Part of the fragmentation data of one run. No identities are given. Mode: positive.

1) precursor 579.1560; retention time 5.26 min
Product m/z: 339.090,363.084,393.097,411.108,423.108,441.118,442.120,459.126,465.115,483.129,495.132,507.129,525.136,543.147
rel_int: 23,27,27,29,28,100,24,33,21,17,16,21,26,23

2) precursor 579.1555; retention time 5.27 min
Product m/z: 339.085,363.087,393.095,405.100,411.109,423.110,441.117,442.126,459.129,465.117,483.131,507.135,525.139,543.145
rel_int: 33,34,28,21,24,33,100,22,33,21,17,16,29,23

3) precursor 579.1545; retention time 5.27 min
Product m/z: 339.084,363.087,393.095,405.093,411.107,423.106,441.117,442.122,459.133,465.118,483.130,495.132,525.138,543.149
rel_int: 20,22,25,17,29,29,100,26,30,20,17,17,24,19

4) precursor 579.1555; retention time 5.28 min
Product m/z: 339.087,363.084,393.098,405.099,411.112,423.110,441.118,442.123,459.125,465.120,507.124,525.131,543.151,561.160
rel_int: 26,35,31,26,26,37,100,25,36,19,24,25,31,19

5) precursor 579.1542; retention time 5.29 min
Product m/z: 339.083,363.086,393.099,411.107,423.105,441.117,442.123,459.127,465.120,483.129,507.121,525.134,543.151,561.156
rel_int: 36,27,25,24,24,100,27,27,23,17,17,26,23,18

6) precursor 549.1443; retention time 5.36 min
Product m/z: 309.080,363.088,375.089,393.096,411.110,412.111,417.093,459.116,483.122,495.130,495.192,496.130,513.136,531.163
rel_int: 13,26,18,49,100,14,11,13,18,36,18,15,24,16

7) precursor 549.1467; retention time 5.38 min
Product m/z: 309.078,363.084,375.087,393.102,394.100,411.108,412.107,441.116,465.121,477.112,483.143,495.123,496.129,513.145
rel_int: 15,36,21,73,19,100,28,13,21,16,15,49,15,13

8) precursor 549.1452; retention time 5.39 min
Product m/z: 309.064,363.084,364.133,375.088,393.099,394.094,411.109,412.111,465.124,483.121,495.126,496.129,513.137,531.152
rel_int: 17,25,17,25,73,17,100,20,21,29,55,25,35,22

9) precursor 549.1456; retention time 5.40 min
Product m/z: 339.085,363.092,375.082,393.092,394.103,411.108,412.140,465.116,477.120,483.121,495.141,496.137,513.136,531.152
rel_int: 17,27,19,78,17,100,18,38,16,20,28,14,27,19

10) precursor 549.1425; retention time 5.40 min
Product m/z: 363.089,375.084,393.101,394.100,411.110,412.110,412.157,465.115,483.128,495.125,496.138,513.137,514.134,531.151
rel_int: 32,28,77,23,100,22,15,34,15,39,19,29,13,17

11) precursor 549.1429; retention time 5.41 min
Product m/z: 339.081,363.086,375.089,393.099,394.093,411.107,412.112,441.123,459.117,465.116,483.133,495.129,496.119,513.142
rel_int: 13,26,17,78,13,100,21,13,18,20,15,47,16,14

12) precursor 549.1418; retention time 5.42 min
Product m/z: 363.088,364.085,375.091,393.097,394.100,411.108,412.111,459.123,465.116,483.134,495.131,496.136,513.137,531.148
rel_int: 21,14,25,87,22,100,35,13,30,20,50,19,26,19

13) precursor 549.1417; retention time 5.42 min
Product m/z: 363.085,375.087,376.078,393.093,394.102,411.106,412.111,412.155,465.125,466.117,483.125,495.125,496.136,513.138
rel_int: 26,21,12,76,27,100,32,15,17,12,24,54,12,35

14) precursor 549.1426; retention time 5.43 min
Product m/z: 309.080,363.086,375.084,393.097,394.091,411.107,412.111,459.121,465.117,477.107,483.122,495.126,496.134,513.135
rel_int: 14,40,41,63,16,100,28,20,20,13,31,61,22,27

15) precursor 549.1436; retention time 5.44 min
Product m/z: 309.073,321.082,363.085,375.088,393.094,394.101,411.107,412.107,417.094,465.118,483.118,495.120,513.141,531.140
rel_int: 14,14,44,15,81,24,100,36,13,29,19,47,29,14

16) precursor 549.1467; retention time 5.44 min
Product m/z: 309.073,339.094,363.089,375.087,393.097,394.095,411.112,412.110,459.128,465.121,483.132,495.132,513.136,531.149
rel_int: 15,16,32,16,81,30,100,28,14,23,19,50,30,25

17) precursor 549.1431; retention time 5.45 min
Product m/z: 309.072,363.091,375.083,393.096,394.096,411.107,412.107,429.110,441.106,465.122,483.130,495.131,513.139,531.145
rel_int: 14,19,15,68,21,100,19,13,13,20,19,38,24,16

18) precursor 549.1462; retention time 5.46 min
Product m/z: 363.084,375.080,393.097,394.101,411.107,412.111,459.115,465.109,465.160,477.125,495.126,496.123,513.142,531.143
rel_int: 37,24,66,21,100,22,17,24,15,16,41,20,27,15

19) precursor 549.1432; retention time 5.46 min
Product m/z: 309.074,321.072,333.073,363.088,375.088,393.099,394.095,411.107,412.109,465.118,483.126,495.125,496.129,513.136
rel_int: 13,13,15,46,23,72,20,100,23,18,19,45,17,23

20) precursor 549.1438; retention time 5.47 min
Product m/z: 309.072,363.083,375.086,393.099,394.100,411.109,412.107,417.092,465.118,483.122,495.130,496.129,513.137,531.141
rel_int: 18,35,15,65,14,100,25,17,28,14,43,14,25,17

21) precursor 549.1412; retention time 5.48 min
Product m/z: 309.073,339.087,363.084,375.091,393.094,394.095,411.106,412.107,441.126,465.111,483.134,495.129,496.135,513.134
rel_int: 21,19,34,23,91,19,100,26,16,25,18,49,22,44

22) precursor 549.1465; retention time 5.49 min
Product m/z: 309.076,363.081,375.088,393.097,394.096,411.108,412.102,465.120,477.113,483.122,495.132,496.132,513.148,531.149
rel_int: 10,25,18,56,18,100,14,18,12,18,34,14,20,10

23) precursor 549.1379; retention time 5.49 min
Product m/z: 363.090,375.084,393.096,394.098,411.105,412.111,417.092,459.127,465.121,483.127,495.125,496.130,513.132,531.155
rel_int: 30,24,87,22,100,29,18,20,33,19,48,21,30,21

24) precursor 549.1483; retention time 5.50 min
Product m/z: 309.079,321.077,363.087,375.088,393.096,394.096,411.109,412.109,465.118,483.123,495.127,496.146,513.145,531.148
rel_int: 16,15,28,28,75,18,100,28,27,19,52,13,29,14

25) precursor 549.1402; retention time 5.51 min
Product m/z: 309.075,363.085,375.087,393.098,394.098,411.107,412.109,465.116,483.121,484.127,495.129,513.139,514.135,531.157
rel_int: 17,43,24,85,23,100,30,33,22,14,50,32,19,17

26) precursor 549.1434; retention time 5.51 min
Product m/z: 309.077,321.080,363.085,375.083,393.099,394.099,411.108,412.111,459.116,465.112,483.128,495.127,496.132,513.141
rel_int: 22,15,36,21,65,26,100,27,18,22,16,55,14,25

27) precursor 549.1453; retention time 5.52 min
Product m/z: 309.079,363.084,375.086,393.097,394.099,411.105,412.107,459.129,465.126,477.113,483.135,495.127,496.130,513.135
rel_int: 19,25,26,69,14,100,21,14,16,10,24,43,21,22

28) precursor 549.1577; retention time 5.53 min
Product m/z: 309.071,363.083,375.085,393.096,394.099,411.106,412.111,459.116,465.106,465.175,483.126,495.133,513.136,531.155
rel_int: 12,24,24,87,17,100,26,13,16,12,19,46,21,15

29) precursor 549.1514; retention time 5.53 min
Product m/z: 309.081,339.085,363.084,375.086,393.095,394.103,411.108,412.113,459.121,465.113,483.131,495.125,496.137,513.133
rel_int: 13,11,22,22,53,12,100,25,13,21,18,38,16,19

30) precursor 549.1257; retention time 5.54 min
Product m/z: 309.073,363.085,375.085,393.100,394.105,411.107,459.128,465.119,483.122,495.128,496.128,513.133,514.132,531.142
rel_int: 18,31,24,56,18,100,17,31,22,51,15,28,15,18

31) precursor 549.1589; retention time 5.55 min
Product m/z: 309.075,339.089,363.087,375.083,393.095,394.100,411.109,412.107,459.121,465.122,483.120,495.133,513.142,531.149
rel_int: 17,13,30,21,79,17,100,22,16,26,21,59,31,15

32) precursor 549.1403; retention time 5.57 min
Product m/z: 309.081,321.076,363.085,375.083,393.096,394.103,411.110,412.109,441.115,465.116,466.123,483.124,495.126,513.150
rel_int: 20,14,40,29,83,22,100,32,18,31,17,24,49,35

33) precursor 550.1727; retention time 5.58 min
Product m/z: 309.080,363.084,375.084,393.092,394.094,411.108,412.106,459.125,465.120,483.121,495.125,496.127,513.129,531.146
rel_int: 14,25,23,68,16,100,23,12,24,14,44,17,24,14

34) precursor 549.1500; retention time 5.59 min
Product m/z: 309.070,363.087,375.082,393.100,394.108,411.109,412.117,459.120,465.121,483.135,495.130,496.129,513.134,531.138
rel_int: 15,31,20,70,18,100,22,16,30,19,63,17,29,15

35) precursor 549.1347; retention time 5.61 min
Product m/z: 309.072,339.085,363.085,375.085,393.097,394.099,411.108,412.112,465.120,477.114,483.126,495.128,496.124,513.145
rel_int: 25,18,34,16,83,16,100,18,33,17,23,46,16,28

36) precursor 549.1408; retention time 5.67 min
Product m/z: 339.089,363.085,375.082,393.096,394.100,411.107,412.107,465.118,483.133,495.127,496.128,513.137,514.141,531.145
rel_int: 12,20,20,73,15,100,19,28,23,42,13,35,12,16

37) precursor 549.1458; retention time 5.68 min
Product m/z: 309.079,363.086,375.092,393.096,394.096,411.107,412.116,441.114,465.116,466.121,483.125,495.132,496.134,513.139
rel_int: 12,32,12,73,19,100,35,12,28,14,18,52,15,28

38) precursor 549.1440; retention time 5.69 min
Product m/z: 309.075,363.086,375.083,393.096,394.097,411.105,412.111,459.121,465.113,483.128,495.127,496.125,513.134,531.149
rel_int: 14,34,32,75,16,100,20,14,29,19,58,22,28,13

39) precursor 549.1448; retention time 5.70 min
Product m/z: 309.076,363.086,375.090,393.098,394.102,411.107,412.113,465.119,477.120,483.131,495.131,496.131,513.137,531.151
rel_int: 14,28,18,73,21,100,22,26,16,20,49,17,29,14

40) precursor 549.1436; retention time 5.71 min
Product m/z: 309.074,363.087,375.086,393.097,394.102,411.108,412.111,459.116,465.122,483.129,495.128,496.135,513.138,531.147
rel_int: 13,30,21,69,18,100,21,10,18,20,48,13,27,10

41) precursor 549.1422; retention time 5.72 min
Product m/z: 309.074,363.086,375.083,393.097,394.099,411.108,412.111,459.128,465.122,483.130,495.128,496.135,513.135,531.148
rel_int: 14,29,20,73,18,100,25,11,23,17,46,15,28,14

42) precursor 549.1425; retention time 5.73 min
Product m/z: 363.084,364.086,375.084,393.094,394.101,411.108,412.105,465.115,466.119,483.125,495.128,496.129,513.136,531.150
rel_int: 31,10,16,68,20,100,20,25,10,19,44,11,33,12

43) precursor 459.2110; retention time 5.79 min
Product m/z: 149.096,150.099,157.113,167.104,167.144,173.042,177.061,181.044,293.139,311.144
rel_int: 100,6,8,29,7,5,7,6,14,36

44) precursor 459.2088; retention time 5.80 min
Product m/z: 69.044,79.049,81.068,97.022,121.098,127.042,131.083,149.096,150.098,167.107,177.053,293.139,311.146,312.163
rel_int: 5,4,4,5,7,5,6,100,17,24,4,11,22,5

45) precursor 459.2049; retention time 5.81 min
Product m/z: 93.069,94.071,109.041,112.048,121.046,127.039,145.077,149.095,150.102,151.111,167.102,293.137,311.151,312.153
rel_int: 5,4,4,4,4,5,3,100,10,3,16,10,23,4

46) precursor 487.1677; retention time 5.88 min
Product m/z: 131.067,177.054,178.063,263.125,321.096,339.115,340.114,428.365
rel_int: 5,100,10,4,10,13,5,3

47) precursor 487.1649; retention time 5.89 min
Product m/z: 145.028,177.057,178.058,179.081,195.069,321.090,321.149,339.104,340.086
rel_int: 3,100,12,4,5,12,3,16,4

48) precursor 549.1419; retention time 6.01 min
Product m/z: 363.084,381.099,393.099,411.108,423.109,429.112,435.108,441.117,453.113,465.117,477.117,495.130,513.138,531.145
rel_int: 67,84,53,36,39,79,61,58,65,51,55,73,100,37

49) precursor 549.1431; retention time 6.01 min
Product m/z: 363.085,381.099,393.093,399.104,411.110,429.116,435.106,441.113,453.118,465.115,477.127,483.123,495.130,513.138
rel_int: 54,74,76,52,59,82,61,90,94,58,49,39,64,100

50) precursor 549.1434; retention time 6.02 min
Product m/z: 363.087,381.097,393.092,411.108,429.112,435.108,441.118,453.117,465.123,477.114,483.125,495.124,513.136,531.142
rel_int: 77,92,64,66,100,64,72,96,57,56,53,98,100,49

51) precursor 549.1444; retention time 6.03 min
Product m/z: 363.084,381.095,393.092,411.106,429.115,435.104,441.111,453.118,465.118,477.117,483.128,495.125,513.138,531.147
rel_int: 69,100,56,49,78,55,70,61,48,58,35,77,81,50

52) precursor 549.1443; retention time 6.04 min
Product m/z: 363.086,381.095,393.095,411.105,423.109,429.119,435.105,441.118,453.116,465.120,477.115,495.126,513.140,531.149
rel_int: 77,81,59,58,44,88,54,76,85,56,57,83,100,46

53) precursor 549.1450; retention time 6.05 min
Product m/z: 363.088,381.095,393.102,411.105,423.106,429.119,435.107,441.118,453.114,465.122,477.118,495.130,513.140,531.146
rel_int: 81,85,73,60,48,74,82,85,90,46,66,99,100,49

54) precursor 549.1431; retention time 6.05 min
Product m/z: 363.086,381.098,393.094,411.108,423.104,429.115,435.108,441.115,453.120,465.120,477.120,495.130,513.137,531.142
rel_int: 81,88,78,77,63,94,79,85,87,73,69,81,100,55

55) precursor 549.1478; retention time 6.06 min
Product m/z: 363.085,381.095,393.094,411.103,423.108,429.115,435.107,441.118,453.112,465.120,477.118,495.127,513.135,531.147
rel_int: 66,100,59,50,44,74,41,60,78,49,49,70,83,55

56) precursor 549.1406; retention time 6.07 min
Product m/z: 363.083,381.096,393.099,399.101,411.105,423.111,429.118,435.105,441.118,453.119,465.120,477.120,495.126,513.141
rel_int: 75,96,68,40,61,52,100,66,74,58,52,58,77,75

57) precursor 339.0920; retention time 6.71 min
Product m/z: 97.027,109.115,145.028,159.090,165.050,177.053,178.058,279.076
rel_int: 15,6,27,5,6,100,15,6

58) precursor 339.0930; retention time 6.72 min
Product m/z: 81.033,85.034,95.052,97.025,117.031,119.088,145.030,146.034,177.054,178.061,260.109
rel_int: 7,7,5,6,6,6,29,10,100,10,5

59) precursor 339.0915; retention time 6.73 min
Product m/z: 97.029,117.072,145.030,146.028,153.106,177.054,178.058,179.104,195.071,243.188
rel_int: 6,5,27,6,6,100,17,6,5,6

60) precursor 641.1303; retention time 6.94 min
Product m/z: 85.027,177.055,303.050,304.053
rel_int: 5,27,100,20

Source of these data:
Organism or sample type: Eremophila flabellata
Mass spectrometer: micrOTOF-Q II
Sample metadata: phylogenetic clade: h12; material: leaf extract; setting: eremean
Study: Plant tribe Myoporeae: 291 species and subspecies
